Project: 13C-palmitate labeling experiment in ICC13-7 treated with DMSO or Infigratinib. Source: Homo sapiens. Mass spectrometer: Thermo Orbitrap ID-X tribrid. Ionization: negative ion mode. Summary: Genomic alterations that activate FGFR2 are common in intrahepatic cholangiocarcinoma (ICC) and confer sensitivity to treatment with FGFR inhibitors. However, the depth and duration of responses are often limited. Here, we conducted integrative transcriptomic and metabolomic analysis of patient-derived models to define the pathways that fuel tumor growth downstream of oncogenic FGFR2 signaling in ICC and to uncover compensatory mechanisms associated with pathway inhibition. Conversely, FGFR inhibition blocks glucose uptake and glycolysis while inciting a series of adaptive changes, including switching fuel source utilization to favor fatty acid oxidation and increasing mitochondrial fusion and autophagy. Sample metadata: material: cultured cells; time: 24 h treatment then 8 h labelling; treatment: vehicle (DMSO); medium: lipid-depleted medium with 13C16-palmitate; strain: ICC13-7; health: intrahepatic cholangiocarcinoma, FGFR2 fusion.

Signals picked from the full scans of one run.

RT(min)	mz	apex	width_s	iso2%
26.73	116.929	1.0e5	9	-
26.76	100.986	7.6e5	6	-
26.78	116.929	2.3e5	8	-
26.78	194.906	1.9e5	19	-
26.78	144.975	1.7e5	11	-
26.81	76.970	6.4e5	19	-
26.81	156.943	1.4e5	14	-
26.82	100.986	7.6e5	8	-
26.82	166.957	1.1e5	33	-
26.85	90.971	4.8e5	8	-
26.85	144.975	1.6e5	8	-
26.87	175.043	2.6e5	5	-
26.87	194.906	1.1e5	11	-
26.87	116.929	1.0e5	9	-
26.90	94.981	1.7e6	14	-
26.90	76.970	6.2e5	14	-
26.90	116.929	2.3e5	8	-
26.91	175.043	6.5e5	14	-
26.91	144.975	1.7e5	16	-
26.94	100.986	7.2e5	5	-
26.94	105.000	2.0e5	19	-
26.94	172.958	1.2e5	16	-
26.96	100.986	2.1e5	8	-
26.99	94.981	1.6e6	11	-
26.99	212.075	8.3e5	16	-
26.99	76.970	6.0e5	8	-
26.99	90.971	5.0e5	11	-
26.99	116.929	2.7e5	8	-
26.99	194.906	2.0e5	14	-
27.00	100.986	7.8e5	8	-
27.00	156.943	1.5e5	13	-
27.03	175.043	6.1e5	11	-
27.03	116.929	2.5e5	16	-
27.08	100.986	7.4e5	5	-
27.08	90.971	5.2e5	19	-
27.09	100.986	2.2e5	7	-
27.09	144.975	1.6e5	5	-
27.12	78.959	1.8e5	11	-
27.12	233.166	1.0e5	76	-
27.12	166.957	1.0e5	8	-
27.14	194.906	1.9e5	8	-
27.14	156.943	1.5e5	8	-
27.17	94.981	1.7e6	8	-
27.17	175.043	6.3e5	11	-
27.17	76.970	6.2e5	14	-
27.17	105.000	1.8e5	5	-
27.18	100.986	7.7e5	8	-
27.18	144.975	1.6e5	8	-
27.18	116.929	1.0e5	5	-
27.21	116.929	2.5e5	8	-
27.21	172.958	1.2e5	19	-
27.23	144.975	1.6e5	11	-
27.23	156.943	1.5e5	16	-
27.26	100.986	7.1e5	8	-
27.26	116.929	2.5e5	8	-
27.26	144.975	1.6e5	8	-
27.27	175.043	2.6e5	5	-
27.27	100.986	2.1e5	8	-
27.27	194.906	1.1e5	9	-
27.30	94.981	1.6e6	11	-
27.32	100.986	7.1e5	5	-
27.32	175.043	6.4e5	8	-
27.32	194.906	1.9e5	16	-
27.32	172.958	1.1e5	16	-
27.36	175.043	2.7e5	16	-
27.36	144.975	1.6e5	8	-
27.36	116.928	1.1e5	11	-
27.40	94.981	1.7e6	19	-
27.40	100.986	7.6e5	5	-
27.40	76.970	6.1e5	11	-
27.40	90.971	5.5e5	22	-
27.41	100.986	2.1e5	8	-
27.41	144.975	1.6e5	5	-
27.41	194.906	1.1e5	8	-
27.44	175.043	6.5e5	16	3
27.44	144.975	1.5e5	8	-
27.46	100.986	7.1e5	14	-
27.46	116.929	2.5e5	19	-
27.46	194.906	1.9e5	11	-
27.49	144.975	1.4e5	10	-
27.50	100.986	2.2e5	8	-
27.50	194.906	1.2e5	5	-
27.53	94.981	1.6e6	11	-
27.55	172.958	1.1e5	11	-
27.55	166.957	9.6e4	24	-
27.58	90.971	5.6e5	14	-
27.58	144.975	1.6e5	11	-
27.59	194.906	1.1e5	11	-
27.62	94.981	1.7e6	8	3
27.62	212.075	8.0e5	30	-
27.64	100.986	2.1e5	7	-
27.67	94.981	1.6e6	19	3
27.67	76.970	6.1e5	24	-
27.67	116.929	2.5e5	16	-
27.68	100.986	7.1e5	11	1
27.68	194.906	1.8e5	11	-
27.71	94.981	1.7e6	11	-
27.71	175.043	6.4e5	8	1
27.71	156.943	1.7e5	27	8
27.73	116.929	2.5e5	5	-
27.73	144.975	1.6e5	11	-
27.73	172.958	1.2e5	16	-
27.80	90.971	5.7e5	11	-
27.80	116.929	2.5e5	8	-
27.82	175.043	2.8e5	8	-
27.82	100.986	2.1e5	7	-
27.82	194.906	1.1e5	11	-
27.85	156.943	1.6e5	10	-
27.86	100.986	6.8e5	8	-
27.86	175.043	6.5e5	5	-
27.86	194.906	1.9e5	11	-
27.86	144.975	1.5e5	8	-
27.86	116.928	1.1e5	11	-
27.89	212.075	7.8e5	11	-
27.89	76.970	5.9e5	14	-
27.89	116.929	2.6e5	8	-
27.89	105.000	1.8e5	5	-
27.89	172.958	1.1e5	8	-
27.91	175.043	2.7e5	5	1
27.95	100.986	2.1e5	5	-
27.98	94.981	1.6e6	11	-
27.98	116.929	2.5e5	11	3
28.00	175.043	6.7e5	8	-
28.00	100.986	6.5e5	8	-
28.00	144.975	1.5e5	8	-
28.03	94.981	1.7e6	22	-
28.03	212.075	8.3e5	16	-
28.03	76.970	5.8e5	11	-
28.03	194.906	1.9e5	11	-
28.03	156.943	1.6e5	10	-
28.03	172.958	1.1e5	11	-
28.07	105.000	1.8e5	12	-
28.07	144.975	1.5e5	16	-
28.09	175.043	2.9e5	5	-
28.09	116.929	2.5e5	8	-
28.12	100.986	6.6e5	8	-
28.12	76.970	6.0e5	19	-
28.13	194.906	1.2e5	8	-
28.17	94.981	1.6e6	11	-
28.17	212.075	7.7e5	11	-
28.17	90.971	5.5e5	14	-
28.17	156.943	1.6e5	5	-
28.17	144.975	1.5e5	8	-
28.18	175.043	7.0e5	16	-
28.18	144.975	1.5e5	14	-
28.18	172.958	1.1e5	11	-
28.21	94.981	1.6e6	8	-
28.21	233.166	1.1e5	79	-
28.23	100.986	6.5e5	11	-
28.26	116.929	2.5e5	8	-
28.26	156.943	1.6e5	16	-
28.30	94.981	1.6e6	8	-
28.30	175.043	7.0e5	11	-
28.32	175.043	2.9e5	5	-
28.32	116.929	2.5e5	11	-
28.35	94.981	1.6e6	11	-
28.35	212.075	8.2e5	33	-
28.35	100.986	6.3e5	8	-
28.35	90.971	6.1e5	16	-
28.35	105.000	1.8e5	22	-
28.36	100.986	2.0e5	5	-
28.39	94.981	1.6e6	11	-
28.39	100.986	6.2e5	8	-
28.39	194.906	2.0e5	22	-
28.41	144.975	1.5e5	9	-
28.41	172.958	1.1e5	11	-
28.44	94.981	1.6e6	11	-
28.44	100.986	6.2e5	5	-
28.44	76.970	5.8e5	14	-
28.44	78.959	1.3e5	8	-
28.45	175.043	6.3e5	8	-
28.45	144.975	1.5e5	11	-
28.48	116.929	2.6e5	11	-
28.50	175.043	3.0e5	5	-
28.50	194.906	1.1e5	11	-
28.53	94.981	1.6e6	11	-
28.53	100.986	6.1e5	8	-
28.53	78.959	1.4e5	19	-
28.54	175.043	7.1e5	5	-
28.54	194.906	1.9e5	5	-
28.54	156.943	1.7e5	19	-
28.54	172.958	1.2e5	8	-
28.57	90.971	6.1e5	11	-
28.57	105.000	1.8e5	8	-
28.59	175.043	3.0e5	5	-
28.59	144.975	1.5e5	5	-
28.62	94.981	1.6e6	19	3
28.62	76.970	5.9e5	19	-
28.62	96.970	1.3e5	30	-
28.63	194.906	1.9e5	5	-
28.63	144.975	1.4e5	11	-
28.66	116.929	2.6e5	22	-
28.68	175.043	7.0e5	11	-
28.68	100.986	6.0e5	8	-
28.68	194.906	1.2e5	8	-
28.71	90.971	6.4e5	14	-
28.72	100.986	1.9e5	5	-
28.72	144.975	1.4e5	11	-
28.77	100.986	6.1e5	8	-
28.77	144.975	1.4e5	14	-
